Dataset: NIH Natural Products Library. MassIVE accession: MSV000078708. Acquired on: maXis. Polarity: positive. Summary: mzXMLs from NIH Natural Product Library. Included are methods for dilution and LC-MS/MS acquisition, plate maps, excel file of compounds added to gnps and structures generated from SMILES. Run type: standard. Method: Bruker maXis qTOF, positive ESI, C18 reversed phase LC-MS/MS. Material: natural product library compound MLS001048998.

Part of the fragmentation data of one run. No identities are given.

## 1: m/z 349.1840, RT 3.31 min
strong (>30%): 159.121 302.013 349.184
medium (5-30%): 188.903 194.152 196.927 199.933 275.039 315.936 345.425 346.903 347.129

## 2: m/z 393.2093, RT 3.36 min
strong (>30%): 393.211
medium (5-30%): 95.957 137.095 149.021 154.934 168.887 168.972 202.043 221.097 248.972 248.994 249.755 329.074 329.186 356.161 382.900
weak (<5%): 296.320 299.077

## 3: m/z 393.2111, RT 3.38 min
strong (>30%): 96.938 225.151 393.216
medium (5-30%): 118.944 133.980 200.916 212.069 256.885 361.094 375.994

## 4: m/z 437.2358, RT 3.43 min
strong (>30%): 437.237
medium (5-30%): 108.038 146.958 197.937 223.027 223.931 227.898 235.932 239.169 247.238 262.949 273.158 274.874 276.212 282.881 319.298 333.130 351.123 368.805 435.168
weak (<5%): 236.930 362.961

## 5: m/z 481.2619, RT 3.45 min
strong (>30%): 481.266
medium (5-30%): 194.114 206.981 219.147 253.971 267.090 291.331 292.961 301.356 306.000 343.807 351.130 356.423 362.768 372.310 372.875 383.881 411.404 455.329 471.217
weak (<5%): 190.973 348.833

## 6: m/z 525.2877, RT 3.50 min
strong (>30%): 525.291
medium (5-30%): 135.010 135.026 195.091 210.108 273.161 273.803 314.219 321.304 332.854 345.873 373.021 392.205 393.226 421.935 430.078 464.249 464.862 480.487 494.765 520.167 523.144

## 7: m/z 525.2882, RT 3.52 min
strong (>30%): 147.122 177.109 227.021 236.862 263.004 304.078 313.217 351.125 352.130 354.828 373.378 384.275 385.986 483.785 523.267
medium (5-30%): 400.756

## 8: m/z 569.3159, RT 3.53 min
strong (>30%): 569.314
medium (5-30%): 195.990 246.166 290.316 294.892 296.970 319.846 339.253 350.224 351.135 360.240 409.783 416.941 432.945 438.479 445.786 447.835 472.838 487.035 528.204 567.463
weak (<5%): 476.581

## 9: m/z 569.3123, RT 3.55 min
strong (>30%): 569.311
medium (5-30%): 133.987 156.951 160.079 167.066 280.282 336.849 351.120 357.089 430.101 472.925 477.437 482.412 486.021 521.552
weak (<5%): 286.902 565.313 567.274

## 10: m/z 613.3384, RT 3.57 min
strong (>30%): 192.098 217.045 242.904 302.993 333.010 339.752 351.104 351.141 352.142 356.822 401.765 401.965 406.972 413.272 429.276 436.793 441.214 449.838 453.785 467.036 518.688 578.746

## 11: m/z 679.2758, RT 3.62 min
strong (>30%): 351.132 352.136
medium (5-30%): 158.018 202.059 268.960 335.105 553.174
weak (<5%): 233.131 308.998 351.219 353.137 354.045 369.141 384.837 428.987 471.364 559.870 644.465

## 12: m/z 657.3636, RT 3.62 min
strong (>30%): 107.964 136.038 501.949 657.367
medium (5-30%): 156.944 177.090 299.948 314.176 329.167 351.122 384.919 404.931 514.796 621.041 654.625 655.573

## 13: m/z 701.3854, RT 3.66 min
strong (>30%): 336.042 701.388
medium (5-30%): 158.968 200.065 304.005 337.847 346.784 351.129 352.136 353.128 378.895 430.076 436.889 443.935 446.778 450.788 459.121 482.937 518.978 533.492 535.857 558.030

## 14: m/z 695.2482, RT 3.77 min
strong (>30%): 181.088 195.055 235.272 301.989 302.214 316.888 350.783 351.126 351.175 363.204 367.104 367.175 368.113 368.232 370.205 422.863 443.206 496.804 537.106 556.959 593.078 664.839

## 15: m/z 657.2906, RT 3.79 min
strong (>30%): 136.040 194.120
medium (5-30%): 108.049 111.023 135.962 137.035 162.097 165.095 195.112 232.087 242.923 300.152 351.130 352.176 425.138 433.141 490.776 503.070 537.836 599.002 644.552 655.370

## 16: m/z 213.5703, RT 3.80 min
strong (>30%): 97.129 107.054 108.039 136.934 144.046 152.968 156.984 170.074 177.077 178.040 186.099 187.900 200.947
medium (5-30%): 134.991

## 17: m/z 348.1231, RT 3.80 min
strong (>30%): 140.039 148.084 158.026 165.091 173.011 174.084 175.998 177.074 177.096 183.092 184.076 185.036 188.020 193.020 202.063 204.071 252.069 259.104 261.073 329.179 331.121
medium (5-30%): 162.067

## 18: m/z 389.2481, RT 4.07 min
strong (>30%): 190.242 191.122 204.939 228.914 230.891 231.036 248.978 265.190 309.043 329.185 356.029
medium (5-30%): 223.925

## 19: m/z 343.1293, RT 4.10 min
strong (>30%): 107.054 108.043 123.122 130.068 136.040 143.092 160.036 190.091 190.117 199.123 201.964 212.887 224.933 230.933 233.065 248.091 249.104
medium (5-30%): 110.065 124.115 184.992 205.062 208.103

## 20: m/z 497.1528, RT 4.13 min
strong (>30%): 162.055 205.091 288.117
medium (5-30%): 109.069 128.951 132.050 136.043 152.071 164.042 172.036 176.040 190.051 192.062 203.069 206.092 218.044 243.777 253.034 262.108 263.114 301.792 367.134

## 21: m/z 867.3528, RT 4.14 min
strong (>30%): 445.175
medium (5-30%): 389.156 446.176 447.183
weak (<5%): 149.843 500.773

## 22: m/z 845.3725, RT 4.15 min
strong (>30%): 367.132 423.193 424.196
medium (5-30%): 140.141 149.070 339.939 368.137 369.133 389.159 392.268 425.200 445.207
weak (<5%): 109.081 120.045 216.928 247.141 274.122 295.063 313.771 386.150 446.181 660.945

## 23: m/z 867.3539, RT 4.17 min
strong (>30%): 445.176 446.176
medium (5-30%): 389.157 423.186 447.180
weak (<5%): 191.116 390.180 414.345 501.131 684.020

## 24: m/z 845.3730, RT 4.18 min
strong (>30%): 367.130 423.192 424.196
medium (5-30%): 149.072 368.134 425.197
weak (<5%): 369.136

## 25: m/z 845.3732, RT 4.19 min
strong (>30%): 367.130 423.193
medium (5-30%): 107.063 149.070 368.132 424.195 425.189
weak (<5%): 355.126

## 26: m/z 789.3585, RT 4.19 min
strong (>30%): 367.131 423.192 424.196
medium (5-30%): 107.058 149.071 368.133 369.137 425.199

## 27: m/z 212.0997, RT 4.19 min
strong (>30%): 107.063 147.043 161.057 175.040 189.053
medium (5-30%): 106.066 108.047 109.048 117.074 119.054 119.079 120.045 129.068 133.066 135.055 147.006 151.038 155.963 162.904 165.063 171.040 191.074

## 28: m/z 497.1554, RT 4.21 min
strong (>30%): 110.061 162.055 176.083 190.053 205.091 217.082 288.118
medium (5-30%): 99.005 136.045 146.033 149.079 159.084 161.798 174.039 191.056 206.094 220.064 244.116 262.109 275.094 277.182 367.132

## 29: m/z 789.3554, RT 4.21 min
strong (>30%): 367.129 423.194
medium (5-30%): 118.086 149.071 150.080 182.075 220.064 249.107 311.660 320.288 338.107 343.084 355.125 368.133 369.134 403.891 409.156 424.198 426.769 441.113 687.648 787.361

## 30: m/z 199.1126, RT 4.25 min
strong (>30%): 114.945 129.066 138.953 141.070 153.071 156.110 156.976 157.094 158.965 165.074 166.074 170.071 174.964 174.988 184.105
medium (5-30%): 156.996 158.073
